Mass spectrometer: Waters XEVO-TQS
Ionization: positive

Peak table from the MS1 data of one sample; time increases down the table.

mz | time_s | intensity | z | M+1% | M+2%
104.025 | 562 | 1.5e7 | - | - | -
268.015 | 562 | 1.5e7 | - | - | -
267.311 | 562 | 1.4e7 | - | - | -
265.966 | 562 | 1.3e7 | - | - | -
182.436 | 564 | 7.8e7 | - | - | -
142.046 | 564 | 7.3e7 | - | - | -
183.204 | 564 | 6.7e7 | - | - | -
182.372 | 564 | 6.1e7 | - | - | -
145.823 | 564 | 4.9e7 | - | - | -
145.759 | 564 | 4.8e7 | - | - | -
145.503 | 564 | 4.2e7 | - | - | -
154.912 | 564 | 3.9e7 | - | - | -
154.720 | 564 | 3.8e7 | - | - | -
154.592 | 564 | 3.7e7 | - | - | -
183.268 | 564 | 3.7e7 | - | - | -
154.656 | 564 | 3.6e7 | - | - | -
155.040 | 564 | 3.5e7 | - | - | -
154.528 | 564 | 3.5e7 | - | - | -
154.848 | 564 | 3.4e7 | - | - | -
142.238 | 564 | 3.3e7 | - | - | -
154.784 | 564 | 3.2e7 | - | - | -
154.976 | 564 | 3.1e7 | - | - | -
155.104 | 564 | 3.1e7 | - | - | -
166.754 | 564 | 3.0e7 | - | - | -
139.870 | 564 | 3.0e7 | - | - | -
154.464 | 564 | 2.9e7 | - | - | -
166.818 | 564 | 2.9e7 | - | - | -
167.010 | 564 | 2.7e7 | - | - | -
139.614 | 564 | 2.7e7 | - | - | -
125.532 | 564 | 2.7e7 | - | - | -
114.011 | 564 | 2.6e7 | - | - | -
113.883 | 564 | 2.6e7 | - | - | -
113.691 | 564 | 2.5e7 | - | - | -
183.332 | 564 | 2.5e7 | - | - | -
113.755 | 564 | 2.4e7 | - | - | -
113.819 | 564 | 2.4e7 | - | - | -
147.999 | 564 | 2.4e7 | - | - | -
147.935 | 564 | 2.4e7 | - | - | -
113.563 | 564 | 2.4e7 | - | - | -
154.400 | 564 | 2.3e7 | - | - | -
114.075 | 564 | 2.3e7 | - | - | -
113.627 | 564 | 2.2e7 | - | - | -
140.190 | 564 | 2.2e7 | - | - | -
148.127 | 564 | 2.0e7 | - | - | -
139.486 | 564 | 2.0e7 | - | - | -
103.833 | 564 | 1.9e7 | - | - | -
126.236 | 564 | 1.8e7 | - | - | -
139.358 | 564 | 1.8e7 | - | - | -
103.641 | 564 | 1.8e7 | - | - | -
139.422 | 564 | 1.8e7 | - | - | -
103.897 | 564 | 1.7e7 | - | - | -
103.705 | 564 | 1.7e7 | - | - | -
103.961 | 564 | 1.7e7 | - | - | -
103.577 | 564 | 1.6e7 | - | - | -
103.769 | 564 | 1.4e7 | - | - | -
104.153 | 564 | 1.0e7 | - | - | -
177.891 | 566 | 7.6e6 | - | - | -
235.627 | 570 | 1.3e7 | - | - | -
235.691 | 570 | 1.2e7 | - | - | -
233.770 | 570 | 1.1e7 | - | - | -
233.834 | 570 | 1.1e7 | - | - | -
233.578 | 570 | 1.1e7 | - | - | -
236.011 | 570 | 1.1e7 | - | - | -
233.898 | 570 | 1.0e7 | - | - | -
235.883 | 570 | 1.0e7 | - | - | -
235.947 | 570 | 9.9e6 | - | - | -
235.498 | 570 | 9.9e6 | - | - | -
233.962 | 570 | 9.2e6 | - | - | -
233.386 | 570 | 9.2e6 | - | - | -
233.514 | 570 | 9.1e6 | - | - | -
233.450 | 570 | 8.8e6 | - | - | -
236.075 | 570 | 8.7e6 | - | - | -
234.026 | 570 | 8.6e6 | - | - | -
236.139 | 570 | 8.4e6 | - | - | -
234.090 | 570 | 8.2e6 | - | - | -
235.819 | 570 | 8.1e6 | - | - | -
233.322 | 570 | 8.0e6 | - | - | -
235.434 | 570 | 7.2e6 | - | - | -
235.306 | 570 | 5.9e6 | - | - | -
223.849 | 570 | 5.3e6 | - | - | -
234.154 | 570 | 4.8e6 | - | - | -
223.593 | 570 | 4.6e6 | - | - | -
194.853 | 570 | 3.6e6 | - | - | -
193.701 | 572 | 3.2e6 | - | - | -
292.658 | 572 | 3.0e6 | - | - | -
292.466 | 572 | 3.0e6 | - | - | -
195.173 | 574 | 3.8e6 | - | - | -
194.981 | 574 | 3.5e6 | - | - | -
194.597 | 574 | 3.4e6 | - | - | -
194.661 | 574 | 2.6e6 | - | - | -
177.507 | 576 | 3.5e6 | - | - | -
128.605 | 576 | 2.1e6 | - | - | -
86.679 | 578 | 7.2e6 | - | - | -
149.599 | 578 | 1.8e6 | - | - | -
149.919 | 580 | 3.6e6 | - | - | -
130.461 | 582 | 9.1e6 | - | - | -
131.357 | 582 | 7.7e6 | - | - | -
111.962 | 582 | 5.7e6 | - | - | -
111.834 | 582 | 5.1e6 | - | - | -
112.091 | 582 | 5.1e6 | - | - | -
112.155 | 582 | 4.6e6 | - | - | -
111.770 | 582 | 3.6e6 | - | - | -
154.144 | 582 | 3.5e6 | - | - | -
153.888 | 582 | 3.0e6 | - | - | -
128.541 | 582 | 2.6e6 | - | - | -
153.952 | 582 | 2.5e6 | - | - | -
113.307 | 582 | 2.4e6 | - | - | -
152.992 | 582 | 2.4e6 | - | - | -
171.810 | 582 | 2.2e6 | - | - | -
130.269 | 582 | 2.1e6 | - | - | -
156.000 | 582 | 2.0e6 | - | - | -
87.127 | 584 | 6.4e6 | - | - | -
126.044 | 584 | 4.8e6 | - | - | -
96.985 | 584 | 2.6e6 | - | - | -
97.753 | 584 | 2.3e6 | - | - | -
100.569 | 584 | 2.0e6 | - | - | -
87.191 | 586 | 6.7e6 | - | - | -
110.618 | 586 | 5.5e6 | - | - | -
113.243 | 586 | 3.6e6 | - | - | -
111.002 | 588 | 8.6e6 | - | - | -
110.682 | 588 | 7.5e6 | - | - | -
110.490 | 588 | 6.0e6 | - | - | -
85.079 | 588 | 4.2e6 | - | - | -
188.388 | 588 | 3.1e6 | - | - | -
218.792 | 588 | 2.2e6 | - | - | -
139.102 | 588 | 1.8e6 | - | - | -
116.827 | 590 | 3.7e6 | - | - | -
141.662 | 590 | 3.6e6 | - | - | -
131.165 | 592 | 1.5e7 | - | - | -
